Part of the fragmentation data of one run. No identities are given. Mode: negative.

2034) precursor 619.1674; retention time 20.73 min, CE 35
            m/z intensidade [%]
-------------------------------
       602.0972              31
       588.1462             100
       587.3493              13
       544.1497              62
       543.0797              10
       526.1798              11
       472.2914              28
       471.2453              14
       430.2256              66
       429.1610              42

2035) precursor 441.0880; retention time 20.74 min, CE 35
            m/z intensidade [%]
-------------------------------
       423.2020               5
       397.1717             100
       395.2202               1
       379.1575              91
       356.3762               2
       341.2272               2
       305.1639               1
       277.1660               1
       221.0953               2
       193.0580              24

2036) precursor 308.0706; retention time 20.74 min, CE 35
            m/z intensidade [%]
-------------------------------
       289.9809              69
       274.0832             100
       256.0182              83
       212.1524               4
       179.9953               7
       178.1016               5
       161.0092               7
       145.0482               4
       144.0703               7
       129.0286               9

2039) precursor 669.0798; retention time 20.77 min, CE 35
            m/z intensidade [%]
-------------------------------
       545.9401               1
       545.1454             100
       535.0057               1
       378.0189               1

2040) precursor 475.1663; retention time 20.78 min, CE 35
            m/z intensidade [%]
-------------------------------
       456.8141               3
       445.0645               2
       429.2407             100
       415.1511               1
       385.1465               5
       371.3800               1
       309.2261               1
       301.0748               5
       263.1225               3
       165.0349               2

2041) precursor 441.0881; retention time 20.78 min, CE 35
            m/z intensidade [%]
-------------------------------
       423.0534               2
       411.0786               4
       397.1874             100
       394.9353               3
       379.1781              89
       351.0936               3
       337.0324               6
       301.3204               2
       193.1270              20
       175.1114               3

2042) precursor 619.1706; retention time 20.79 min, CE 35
            m/z intensidade [%]
-------------------------------
       602.1703              58
       588.1890             100
       587.4661              13
       570.3669               7
       544.1601              52
       526.2912              12
       472.1547              26
       471.1638               8
       430.2669              83
       429.1655              25

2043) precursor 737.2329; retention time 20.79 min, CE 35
            m/z intensidade [%]
-------------------------------
       706.4742               8
       705.2673             100
       677.2812               9
       675.4803               3
       605.2941               5
       548.3347               3
       547.2891              13
       397.0582               8
       283.0093               8
       265.1013               4

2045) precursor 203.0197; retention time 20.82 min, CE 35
            m/z intensidade [%]
-------------------------------
       185.0325              15
       158.9708              25
       157.0516              22
       141.0000              84
       129.0810              10
       115.0356              43
        96.9920             100
        86.9579              11
        72.9786              11
        68.9687              38

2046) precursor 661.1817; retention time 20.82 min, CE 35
            m/z intensidade [%]
-------------------------------
       643.1804              26
       629.2584             100
       619.2889              10
       601.3566               5
       585.3027              39
       567.2409              11
       513.3391              21
       495.1931               8
       471.2022              64
       351.0416               5

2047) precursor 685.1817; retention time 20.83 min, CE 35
            m/z intensidade [%]
-------------------------------
       667.1708             100
       625.1573              23
       581.2808              23
       539.2095               8
       527.1800               3
       521.2818              18
       363.0968               7
       345.0593              10
       321.1197               5
       303.1218               6

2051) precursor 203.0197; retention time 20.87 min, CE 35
            m/z intensidade [%]
-------------------------------
       185.0244              18
       159.0190              18
       156.9544              11
       140.9999              85
       128.9669              14
       114.9895              37
        96.9659             100
        86.9780              14
        72.9847              12
        68.9234              42

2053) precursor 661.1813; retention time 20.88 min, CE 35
            m/z intensidade [%]
-------------------------------
       643.3981              26
       629.1799             100
       619.1196               8
       601.1030              12
       585.2422              48
       567.1740               9
       513.2346              24
       495.1972               5
       471.1805              78
       453.1411               8

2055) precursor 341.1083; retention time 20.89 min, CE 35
            m/z intensidade [%]
-------------------------------
       323.1414              33
       295.1440              28
       275.2415              10
       265.0656              14
       210.9323              10
       178.9580             100
       173.0166              43
       161.0033              24
       142.9937              17
       112.9023              11

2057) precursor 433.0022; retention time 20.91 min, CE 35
            m/z intensidade [%]
-------------------------------
       415.0192              14
       403.0170               6
       401.9754               1
       329.0571               9
       241.1072               2
       203.1246               9
       190.9421             100
       173.0104               2

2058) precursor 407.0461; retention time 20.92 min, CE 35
            m/z intensidade [%]
-------------------------------
       389.0670              69
       363.1801               8
       361.2198               3
       347.0242               5
       303.0446             100
       277.2068               4
       275.0138              14
       233.1033              24
       203.1018              58
       190.9255               4

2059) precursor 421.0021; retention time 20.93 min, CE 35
            m/z intensidade [%]
-------------------------------
       402.9597               6
       401.7959               1
       390.9115               2
       375.1898               3
       333.1714               2
       317.0051               3
       316.0806               2
       273.0547               1
       190.9942             100
       173.0117               2

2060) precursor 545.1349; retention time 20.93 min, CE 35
            m/z intensidade [%]
-------------------------------
       526.7986              18
       459.1971               4
       447.2278              10
       431.0341              48
       413.1212              32
       351.1367              46
       333.9264               8
       333.1594              33
       272.8948              18
       203.0924             100

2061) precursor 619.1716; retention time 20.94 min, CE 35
            m/z intensidade [%]
-------------------------------
       601.2908              29
       587.2170             100
       575.1589               6
       543.1992              59
       525.1750               8
       471.1882              33
       453.1674               9
       444.9269               5
       429.2562              67
       411.1702               6

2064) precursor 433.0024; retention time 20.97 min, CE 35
            m/z intensidade [%]
-------------------------------
       415.1003              17
       403.1120               3
       329.0176              12
       203.1261              10
       191.0578             100
       173.0262               2

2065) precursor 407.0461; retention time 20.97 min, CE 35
            m/z intensidade [%]
-------------------------------
       389.1036              77
       309.1493               4
       303.0349             100
       275.0652               9
       243.1172               3
       232.9539              20
       203.0521              19
       199.0146               3
       193.1533               4
       191.0622               3

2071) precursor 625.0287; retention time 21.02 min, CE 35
            m/z intensidade [%]
-------------------------------
       607.1063              13
       560.5605               4
       526.7178               6
       484.9928               9
       437.0039               5
       434.5020               4
       433.0731             100
       431.0745              12
       421.1932              41
       413.1059              18

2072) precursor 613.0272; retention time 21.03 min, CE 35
            m/z intensidade [%]
-------------------------------
       595.2134               1
       421.0894             100
       402.9346               6
       317.2051               2
       249.1862               1

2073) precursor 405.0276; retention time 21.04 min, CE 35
            m/z intensidade [%]
-------------------------------
       386.9979              15
       301.0102               5
       283.2210               2
       212.8961               2
       196.9610               1
       191.0844             100
       173.0760               2

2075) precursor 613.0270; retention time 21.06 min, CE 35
            m/z intensidade [%]
-------------------------------
       421.0737             100
       403.2021               2
       317.1384               2

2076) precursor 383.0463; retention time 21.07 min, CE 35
            m/z intensidade [%]
-------------------------------
       364.9214              34
       347.1459              24
       341.1693             100
       338.6651              10
       337.3594              14
       333.3560              14
       323.0879              32
       315.1227              12
       278.9305              15
       254.8965              10

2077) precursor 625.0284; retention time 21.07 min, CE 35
            m/z intensidade [%]
-------------------------------
       607.0952              24
       529.5633               6
       527.1838              16
       510.7734              23
       485.2906              15
       484.6811              10
       433.1179             100
       431.0105               9
       420.9645              93
       413.1196              40

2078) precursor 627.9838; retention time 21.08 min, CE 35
            m/z intensidade [%]
-------------------------------
       609.7084              24
       479.8552               7
       436.0726             100
       429.4150               7
       417.7840              19
       410.0465               9
       391.8524               8
       359.7620              11
       331.9705               7
       301.3657               5

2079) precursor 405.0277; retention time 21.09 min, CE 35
            m/z intensidade [%]
-------------------------------
       387.0661              16
       368.8422               1
       300.9723               4
       257.1150               1
       213.1640               2
       197.0306               2
       191.0402             100
       172.9830               2

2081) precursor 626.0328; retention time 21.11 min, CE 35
            m/z intensidade [%]
-------------------------------
       564.5481               5
       523.0844              16
       507.0998              14
       435.9203             100
       397.1650               4
       200.1249               4

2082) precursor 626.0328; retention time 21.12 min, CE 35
            m/z intensidade [%]
-------------------------------
       584.9505               3
       533.7141               4
       457.1535               3
       437.0279             100
       420.8527              13
       412.1836               8
       333.0498              34
       228.9686               8

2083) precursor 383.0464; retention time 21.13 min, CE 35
            m/z intensidade [%]
-------------------------------
       365.1809              13
       353.2585              20
       341.1110             100
       339.0905               9
       323.0868              21
       293.2435              12
       284.9943               9
       267.1186              18
       256.7612               9
       221.2761               7

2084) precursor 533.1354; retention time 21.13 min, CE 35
            m/z intensidade [%]
-------------------------------
       507.3666              49
       486.8259              37
       446.1204              29
       441.0932              71
       435.3921              29
       433.1512              51
       341.2059              97
       337.1387             100

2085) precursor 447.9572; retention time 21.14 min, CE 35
            m/z intensidade [%]
-------------------------------
       430.0006              25
       404.0502              34
       358.0037              26
       344.0571              88
       341.9670              20
       297.9908             100
       257.9802              51
       254.0388              36
       209.9742              13
       197.0050              35

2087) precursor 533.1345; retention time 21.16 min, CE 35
            m/z intensidade [%]
-------------------------------
       515.0960              75
       500.9506              25
       435.2601             100
       359.0611              92
       340.9969              31
       315.1777              28
       203.0351              44
       191.0294              28

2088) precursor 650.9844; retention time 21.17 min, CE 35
            m/z intensidade [%]
-------------------------------
       632.5959               1
       608.1260               2
       459.0001             100
       327.0589               2

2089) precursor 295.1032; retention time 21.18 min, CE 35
            m/z intensidade [%]
-------------------------------
       251.0881               4
       248.8835               4
       231.0358               2
       187.2138               3
       175.0421               4
       133.0855             100
       119.0038               6
       115.0483              19
       112.9260               6
       100.9884               8

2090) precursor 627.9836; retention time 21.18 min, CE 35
            m/z intensidade [%]
-------------------------------
       582.7086              10
       543.3793               5
       525.2735              10
       471.1417               5
       461.0421               6
       441.0629               9
       436.9573             100
       399.0376               5
       333.0781               9
       295.2670               8

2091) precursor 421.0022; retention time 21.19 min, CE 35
            m/z intensidade [%]
-------------------------------
       404.1726              15
       334.2212               3
       333.0182              10
       318.2530               3
       307.2436               2
       259.2178               4
       241.2138               2
       192.0294              85
       191.0104             100
       177.8362               2

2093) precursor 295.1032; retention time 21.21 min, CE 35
            m/z intensidade [%]
-------------------------------
       186.9533               5
       175.0845               4
       142.9492               3
       133.0598             100
       130.9586               2
       119.0567               5
       114.9450              17
       112.9528               7
       101.0444               6
        87.0759               2

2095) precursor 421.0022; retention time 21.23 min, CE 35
            m/z intensidade [%]
-------------------------------
       404.0548              11
       378.0290               5
       376.1994               5
       375.0774              16
       334.0599              13
       333.1499              22
       318.0857               9
       192.0693              90
       191.0392             100
       170.8384               4

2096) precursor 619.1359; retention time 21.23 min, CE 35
            m/z intensidade [%]
-------------------------------
       602.2669              10
       601.1894              15
       587.1860             100
       543.3603              28
       533.1606               4
       525.2086              19
       439.0328               5
       429.1867              95
       426.9308              20
       299.2897               9

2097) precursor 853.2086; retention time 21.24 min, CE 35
            m/z intensidade [%]
-------------------------------
       808.7076              68
       788.5815              32
       749.0718              27
       378.9658             100

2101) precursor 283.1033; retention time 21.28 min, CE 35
            m/z intensidade [%]
-------------------------------
       269.1733               3
       268.0466              60
       265.1436               9
       256.2834               3
       252.9909               3
       249.0527               7
       238.9088               3
       237.1346             100
       221.1334               2
       178.9901               3

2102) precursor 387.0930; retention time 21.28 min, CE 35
            m/z intensidade [%]
-------------------------------
       359.0898               1
       343.0724               1
       341.1642             100
       267.0818               7
       225.0568              20
       196.9624               9
       162.9582               2
       153.1022              18
       138.1314               3
       122.9447               2

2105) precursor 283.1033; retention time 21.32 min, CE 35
            m/z intensidade [%]
-------------------------------
       268.1093              45
       264.9501               4
       255.0756               3
       249.1543               6
       239.1811              11
       237.1316             100
       222.9490               3
       178.7885               3
       163.0929               2
       161.0736               3

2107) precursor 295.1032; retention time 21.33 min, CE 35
            m/z intensidade [%]
-------------------------------
       176.0349               7
       175.0846               5
       134.0674              89
       132.9738             100
       119.1250               4
       116.1089              11
       114.9097              11
       114.0652               6
       101.0652               7
        90.0424               4

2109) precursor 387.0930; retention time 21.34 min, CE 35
            m/z intensidade [%]
-------------------------------
       341.0876             100
       296.9666               4
       266.9745               7
       225.0207              31
       197.0824               7
       191.0855               1
       162.9584               2
       153.0753              16
       138.1195               3
       122.9697               3

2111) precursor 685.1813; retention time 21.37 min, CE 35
            m/z intensidade [%]
-------------------------------
       667.1883             100
       625.2323              25
       581.2509              23
       539.1765               6
       537.2308               2
       521.1896              20
       362.9036               3
       345.0963               6
       321.1908               8
       302.9897               3

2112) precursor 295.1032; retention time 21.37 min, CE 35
            m/z intensidade [%]
-------------------------------
       188.1046               6
       134.0364              65
       133.0335             100
       130.9392               4
       119.1196               7
       115.9998               7
       115.0233              14
       112.9406              13
       101.9662               8
       100.9950               8

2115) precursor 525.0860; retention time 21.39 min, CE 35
            m/z intensidade [%]
-------------------------------
       507.0461              40
       463.1343              13
       445.1435              10
       434.9454               8
       426.7574              21
       421.1066              26
       362.8098              10
       309.3088              10
       295.2625              18
       191.0677             100

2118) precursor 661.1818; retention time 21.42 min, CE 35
            m/z intensidade [%]
-------------------------------
       643.2106              38
       629.3311             100
       619.2016              16
       601.2264               8
       585.3044              33
       567.2922               7
       513.0867              19
       495.2969              11
       471.2518              83
       453.1174               5

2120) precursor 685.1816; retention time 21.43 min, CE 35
            m/z intensidade [%]
-------------------------------
       667.1796             100
       625.3382              17
       581.1993              15
       539.0983               7
       521.1677              17
       493.0410               2
       363.1984               4
       344.9290               2
       321.0512               4
       303.2603               7

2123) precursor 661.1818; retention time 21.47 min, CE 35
            m/z intensidade [%]
-------------------------------
       643.1823              58
       629.2575             100
       619.4142              13
       601.1841              11
       585.2267              51
       567.2533              14
       513.2127              20
       471.2886              94
       453.2281               7
       411.2815               7

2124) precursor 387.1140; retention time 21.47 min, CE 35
            m/z intensidade [%]
-------------------------------
       341.1613             100
       327.0686               2
       266.9910              10
       225.0202              32
       197.1094               7
       194.9206               1
       163.0674               1
       153.0622              26
       138.0208               5
       123.0520               1

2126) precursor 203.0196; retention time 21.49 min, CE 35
            m/z intensidade [%]
-------------------------------
       184.9458              24
       159.0610              59
       156.9816             100
       141.0267              72
       128.9648              14
       115.0185              36
        98.9965              15
        96.9901              76
        78.9210               7
        72.9553               9

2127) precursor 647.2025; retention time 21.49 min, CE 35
            m/z intensidade [%]
-------------------------------
       615.1741              45
       605.2159              60
       587.1904             100
       569.2296              12
       515.4068              13
       514.5784              19
       415.2697              35
       397.2047              17
       265.1597              23
       247.0165              12

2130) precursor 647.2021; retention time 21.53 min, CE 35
            m/z intensidade [%]
-------------------------------
       615.3001              21
       605.4362              48
       603.0308              10
       587.2448             100
       529.1911              11
       515.2669               8
       415.0925              14
       397.2085              18
       351.2521               7
       265.2156              19

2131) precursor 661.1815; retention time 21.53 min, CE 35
            m/z intensidade [%]
-------------------------------
       644.0511              53
       630.3315              75
       629.7034              71
       620.4974              19
       602.0844              15
       586.3134              55
       568.2830              12
       514.2001              23
       472.2493             100
       471.3569              53

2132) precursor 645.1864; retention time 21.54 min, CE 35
            m/z intensidade [%]
-------------------------------
       613.2999               4
       603.3600               5
       585.2957             100
       567.0353              37
       553.4879               6
       513.1407              44
       507.2599               4
       481.1570               5
       453.0453              20
       329.1534               4

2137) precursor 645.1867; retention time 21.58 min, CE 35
            m/z intensidade [%]
-------------------------------
       627.1153               3
       603.3173              16
       585.2426             100
       567.2308              37
       543.1282               4
       513.2105              31
       471.0912               2
       453.1229               9
       435.0078               5
       385.1746               2

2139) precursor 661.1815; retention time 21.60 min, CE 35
            m/z intensidade [%]
-------------------------------
       644.1872              81
       630.1640             100
       629.1296              24
       586.3237              68
       585.1721              18
       568.3634              14
       514.0345              19
       513.1466              16
       472.3100              52
       471.2269              30

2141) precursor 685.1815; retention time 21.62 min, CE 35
            m/z intensidade [%]
-------------------------------
       668.1472             100
       666.9840              11
       643.9769               5
       626.0786              20
       582.1276              17
       540.1249              10
       522.2905              22
       521.6068               4
       520.8358               5
       321.0527               9

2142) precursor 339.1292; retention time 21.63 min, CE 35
            m/z intensidade [%]
-------------------------------
       321.2429              10
       295.1776               6
       293.1024              23
       279.1304              16
       232.9629               4
       207.1692             100
       203.0887               7
       161.0745               5
       130.9798               4
       124.9017               8

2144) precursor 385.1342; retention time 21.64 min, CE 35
            m/z intensidade [%]
-------------------------------
       348.9191               4
       340.9411               1
       339.2419             100
       313.1467               1
       311.1786               1
       295.2681               7
       283.1926               4
       243.0576               2
       203.0528               8
       173.0291               1

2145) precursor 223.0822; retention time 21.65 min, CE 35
            m/z intensidade [%]
-------------------------------
       204.9911               3
       177.0864               4
       162.9907             100
       161.0252               8
       137.0029              84
       135.0160               3
       124.8936               2
        74.9947               3

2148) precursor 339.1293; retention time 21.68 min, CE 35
            m/z intensidade [%]
-------------------------------
       321.1239              10
       297.0206               4
       295.1682               3
       293.1582              24
       279.1026              10
       247.1322               3
       221.1798               2
       207.1256             100
       160.9716               5
       124.8750               5

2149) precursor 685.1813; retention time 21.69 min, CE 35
            m/z intensidade [%]
-------------------------------
       668.1306             100
       655.3576               5
       644.3171              11
       626.0078               9
       582.1153              29
       539.4758               8
       522.1553              12
       520.9626               7
       322.1311               5
       217.2087               7

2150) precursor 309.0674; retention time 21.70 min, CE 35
            m/z intensidade [%]
-------------------------------
       291.0035              63
       275.1044             100
       257.1457              92
       187.1363              15
       181.0160               8
       179.0703               9
       161.0211              13
       147.0776              32
       144.9999               8
       128.9396              56

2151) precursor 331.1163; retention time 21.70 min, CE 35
            m/z intensidade [%]
-------------------------------
       313.1216             100
       301.1631               1
       286.9541               1
       270.9628               1
       223.0515               1
       151.0578               2

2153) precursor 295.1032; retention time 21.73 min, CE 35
            m/z intensidade [%]
-------------------------------
       251.1806              28
       249.0140              11
       160.9599               8
       142.9699              19
       133.0348             100
       118.9665              52
       114.9671              53
       112.9621              39
       101.0128              56
        88.9838              41

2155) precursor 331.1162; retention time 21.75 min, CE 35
            m/z intensidade [%]
-------------------------------
       313.1353             100
       301.2490               1
       151.1073               1

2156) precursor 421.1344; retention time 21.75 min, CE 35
            m/z intensidade [%]
-------------------------------
       404.1789               4
       402.9774              41
       377.0688              15
       375.1065             100
       333.1492              96
       309.2855              10
       259.2042               6
       213.0348              16
       191.0732              42
       171.0940              14

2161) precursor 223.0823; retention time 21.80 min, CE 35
            m/z intensidade [%]
-------------------------------
       205.0369               9
       195.0636               2
       178.9968               3
       176.9993               5
       163.0048             100
       160.9988               6
       137.0111              93
       135.0204               3
        97.0383               2
        75.0707               4

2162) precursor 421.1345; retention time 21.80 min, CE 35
            m/z intensidade [%]
-------------------------------
       402.9658              26
       375.1697              69
       357.1789              12
       333.0070             100
       331.1376               7
       275.0378               9
       260.8758               6
       259.0409              12
       212.9867              16
       190.9863              33

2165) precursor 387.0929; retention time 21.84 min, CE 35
            m/z intensidade [%]
-------------------------------
       341.1804             100
       327.1192               2
       315.0294               1
       267.0571              17
       225.1294              42
       196.9779              14
       162.9465               2
       152.9740              29
       138.0317               4
       122.9744               3

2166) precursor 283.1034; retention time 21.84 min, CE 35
            m/z intensidade [%]
-------------------------------
       269.1124               1
       268.1848              24
       265.1738               4
       248.9058               2
       239.1600               4
       237.0637             100
       103.0387               2

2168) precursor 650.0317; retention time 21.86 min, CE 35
            m/z intensidade [%]
-------------------------------
       627.4042              53
       589.2432             100
       588.3456              32
       544.0611              40
       520.4366              48
       519.2897              40
       458.4183              48
       429.1910              38
       379.3630              28
       267.1895              28

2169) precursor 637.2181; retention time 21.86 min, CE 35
            m/z intensidade [%]
-------------------------------
       592.7031               8
       590.9973              21
       547.1028              22
       508.6794               7
       500.9495               7
       477.1446               8
       461.1617              18
       398.9176              11
       295.1891             100
       245.0613               8

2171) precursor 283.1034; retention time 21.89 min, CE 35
            m/z intensidade [%]
-------------------------------
       268.0409              19
       249.2179               1
       239.0269               2
       237.1423             100

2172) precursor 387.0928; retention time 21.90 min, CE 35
            m/z intensidade [%]
-------------------------------
       369.0691               2
       341.1927             100
       327.1765               2
       267.0931              17
       238.9827               1
       225.0634              38
       197.0090              10
       153.0250              32
       137.9310               7
       123.0317               4

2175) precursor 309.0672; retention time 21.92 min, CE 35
            m/z intensidade [%]
-------------------------------
       291.0837              64
       275.0585             100
       263.1221               9
       257.0772              73
       187.0494               7
       181.0389              10
       160.8044               9
       147.0279              38
       145.0549              13
       128.9126              45

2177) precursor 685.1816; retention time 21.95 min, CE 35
            m/z intensidade [%]
-------------------------------
       667.2164             100
       625.1632              23
       581.1958              21
       538.8942              13
       521.1274              24
       437.1738               3
       344.9080              11
       321.0886              13
       303.1882               6
       217.0440               3

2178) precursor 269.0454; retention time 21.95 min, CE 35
            m/z intensidade [%]
-------------------------------
       251.1925              12
       227.0376               7
       226.0532               6
       225.0198              50
       223.1209              67
       201.1064              13
       197.1689               8
       167.0515             100
       151.0021               7
       149.0426              36

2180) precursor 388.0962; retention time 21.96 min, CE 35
            m/z intensidade [%]
-------------------------------
       370.2675               8
       344.1942              10
       342.1861             100
       268.1213              17
       266.9608               9
       226.1774              34
       225.1025              25
       197.0710              11
       154.0483              22
       153.1917              27

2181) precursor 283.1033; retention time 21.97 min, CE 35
            m/z intensidade [%]
-------------------------------
       270.0343               1
       268.9931               6
       266.0161               6
       264.9976               3
       256.0830               4
       254.8820               1
       240.1914               8
       238.1147             100
       236.9917              15
       138.9980               1

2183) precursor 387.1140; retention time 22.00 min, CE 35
            m/z intensidade [%]
-------------------------------
       341.0791             100
       327.2136               2
       296.9180               1
       267.0727              16
       225.0770              39
       197.0108              14
       161.0375               1
       153.1039              33
       138.0012               5
       122.9547               2

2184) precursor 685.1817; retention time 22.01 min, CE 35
            m/z intensidade [%]
-------------------------------
       667.2250             100
       625.1174              20
       581.2084              25
       539.0795              13
       521.2341              18
       477.0367               3
       363.0517               5
       345.0235               3
       321.0154               5
       303.0026               9

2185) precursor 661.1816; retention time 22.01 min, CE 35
            m/z intensidade [%]
-------------------------------
       643.1705              17
       629.2223             100
       619.2780               4
       601.2008               7
       585.2982              43
       567.2291              13
       513.2234              10
       495.1686               9
       471.2194              64
       453.0609               7

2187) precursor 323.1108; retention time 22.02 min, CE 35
            m/z intensidade [%]
-------------------------------
       305.1317              24
       295.1636              13
       279.1183              22
       276.9594              55
       262.9688              75
       215.1521              13
       161.0439             100
       142.9450              46
       117.0272              12
       100.9408              12

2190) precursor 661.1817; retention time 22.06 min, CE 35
            m/z intensidade [%]
-------------------------------
       643.1635              29
       629.2512             100
       619.1548              11
       601.2851               5
       585.3154              31
       567.3455              13
       513.2682              24
       471.2827              67
       453.1017               4
       403.1697               3

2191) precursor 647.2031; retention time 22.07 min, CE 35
            m/z intensidade [%]
-------------------------------
       629.2667              13
       615.1747              41
       605.2703             100
       587.2531              74
       555.2723              21
       529.0577              16
       415.1388              34
       397.2365              27
       283.1066              18
       265.0962              15

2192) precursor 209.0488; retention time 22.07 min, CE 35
            m/z intensidade [%]
-------------------------------
       191.0374              38
       181.0054               4
       163.1206              11
       159.0152               4
       147.1372               6
       136.8647             100
       128.9532               5
       121.0591               8
        86.9063               7
        74.9763              13

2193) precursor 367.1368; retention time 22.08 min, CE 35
            m/z intensidade [%]
-------------------------------
       348.9685              15
       331.3046              15
       323.0257              33
       321.1006              24
       306.8014               9
       277.1707               7
       275.1107               8
       245.1222              19
       159.0422               7
       129.0263             100

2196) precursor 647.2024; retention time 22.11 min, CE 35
            m/z intensidade [%]
-------------------------------
       615.2652              42
       605.1797              60
       587.0604             100
       555.3957               9
       513.8005               7
       415.4120              17
       397.1990              13
       379.0054               8
       283.0489               7
       265.1464              10

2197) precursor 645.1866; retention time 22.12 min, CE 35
            m/z intensidade [%]
-------------------------------
       626.5777               4
       602.9416              14
       598.9877               6
       585.2256             100
       567.2880              23
       553.1451               3
       525.0338               3
       513.1990              45
       453.3392               9
       421.3674               4

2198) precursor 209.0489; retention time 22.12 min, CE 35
            m/z intensidade [%]
-------------------------------
       191.0658              38
       165.1646               3
       163.0873               8
       159.0592               2
       147.0185               5
       137.0304             100
       129.0827               5
       121.0296              11
       102.9037               2
        74.9796              11

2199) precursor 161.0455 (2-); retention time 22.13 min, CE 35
            m/z intensidade [%]
-------------------------------
       142.9145              14
       130.9810             100
       119.0500              14
       113.0155               7
        97.0245              13
        88.9774              18
        87.0228              13
        84.8865               8
        72.8858              10
        58.9825               8

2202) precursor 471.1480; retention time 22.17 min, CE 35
            m/z intensidade [%]
-------------------------------
       424.9442              70
       387.0880             100
       381.3277               9
       341.2217              73
       337.0238               4
       319.1889               4
       267.3275               6
       263.0983               5
       261.1859               5
       219.2214               6

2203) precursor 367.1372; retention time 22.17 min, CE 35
            m/z intensidade [%]
-------------------------------
       333.3049              13
       330.9159              11
       322.9536              29
       322.0196              18
       321.0945              58
       275.1960              34
       245.0859              21
       210.8779              17
       186.8658              19
       129.0578             100

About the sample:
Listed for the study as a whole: Petroselinum crispum, blank sample
Instrument: LTQ-FT (Thermo Fisher Scientific)
This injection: organism: Petroselinum crispum; cultivar: Paramount; tissue: shoot
Dataset: LC-MS analysis of parsley
Accession: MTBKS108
